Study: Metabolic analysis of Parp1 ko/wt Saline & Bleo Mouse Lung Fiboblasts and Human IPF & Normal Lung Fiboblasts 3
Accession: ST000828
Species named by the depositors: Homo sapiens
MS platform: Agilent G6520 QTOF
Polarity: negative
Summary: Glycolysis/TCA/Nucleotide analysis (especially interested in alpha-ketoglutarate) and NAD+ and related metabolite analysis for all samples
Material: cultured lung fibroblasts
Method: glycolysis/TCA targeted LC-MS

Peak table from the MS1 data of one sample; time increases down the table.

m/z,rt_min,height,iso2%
298.997,6.88,8.3e2,-
999.011,6.88,8.3e2,-
345.091,6.88,6.6e2,-
242.178,6.91,8.5e2,-
171.012,6.91,6.7e2,-
299.003,6.93,8.5e2,-
311.168,6.93,7.9e2,-
253.217,6.95,1.3e3,-
357.933,6.95,8.6e2,-
183.004,6.95,8.4e2,-
172.141,6.95,7.6e2,-
185.027,6.96,1.4e3,-
1176.232,6.96,1.3e3,-
116.971,6.96,1.3e3,-
121.033,6.96,1.2e3,-
796.020,6.96,1.1e3,-
305.247,6.96,1.0e3,-
1045.998,6.96,9.9e2,-
303.232,6.96,9.7e2,-
262.061,6.96,9.6e2,-
136.890,6.96,8.0e2,-
481.963,6.96,7.8e2,-
136.030,6.96,7.4e2,-
113.021,6.96,6.4e2,-
582.957,6.96,6.2e2,-
1036.060,6.96,5.6e2,-
263.050,7.00,1.4e3,-
985.005,7.00,5.8e2,-
539.137,7.01,5.6e2,-
208.933,7.03,7.5e2,-
341.013,7.03,6.9e2,-
469.948,7.03,6.0e2,-
387.013,7.03,5.8e2,-
201.035,7.03,5.7e2,-
341.001,7.05,6.6e2,-
158.083,7.06,7.1e2,-
345.085,7.08,8.5e2,-
289.101,7.08,8.5e2,-
271.085,7.08,8.1e2,-
311.170,7.08,6.6e2,-
171.101,7.10,8.7e2,-
303.228,7.11,6.2e2,-
151.047,7.13,7.6e2,-
1007.999,7.15,1.1e3,-
176.989,7.15,1.0e3,-
269.246,7.15,8.5e2,-
142.017,7.15,6.4e2,-
417.073,7.16,8.7e2,-
147.043,7.16,8.6e2,-
177.038,7.16,7.5e2,-
274.049,7.16,7.4e2,-
211.063,7.16,6.6e2,-
199.169,7.18,1.1e3,-
152.931,7.18,7.9e2,-
279.232,7.18,6.3e2,-
307.114,7.20,1.6e3,-
357.929,7.20,1.2e3,-
347.010,7.20,8.1e2,-
387.018,7.20,7.2e2,-
305.246,7.20,6.5e2,-
179.054,7.20,5.9e2,-
882.996,7.20,5.7e2,-
263.053,7.21,1.3e3,-
171.014,7.21,7.3e2,-
984.990,7.21,6.0e2,-
600.318,7.23,7.1e2,-
225.078,7.23,6.7e2,-
174.992,7.25,9.9e2,-
298.999,7.25,8.2e2,-
345.009,7.25,6.3e2,-
171.018,7.25,6.2e2,-
136.033,7.26,1.2e3,-
223.020,7.28,1.1e3,-
999.027,7.28,8.0e2,-
282.081,7.28,6.9e2,-
884.006,7.31,9.6e2,-
242.174,7.31,6.8e2,-
185.154,7.31,6.6e2,-
187.102,7.31,6.0e2,-
1005.009,7.31,5.9e2,-
199.008,7.33,1.3e3,-
248.043,7.33,1.2e3,-
311.169,7.33,6.5e2,-
151.045,7.36,8.9e2,-
325.020,7.36,7.5e2,-
158.126,7.38,1.2e3,-
121.032,7.38,1.2e3,-
305.249,7.40,1.0e3,-
269.249,7.40,6.0e2,-
984.990,7.40,5.9e2,-
227.995,7.43,6.3e2,-
293.177,7.45,7.3e2,-
417.071,7.45,6.2e2,-
223.022,7.46,6.2e2,-
180.037,7.46,5.8e2,-
151.043,7.48,8.7e2,-
357.219,7.48,7.9e2,-
339.031,7.48,7.1e2,-
136.032,7.50,1.3e3,-
357.223,7.50,8.5e2,-
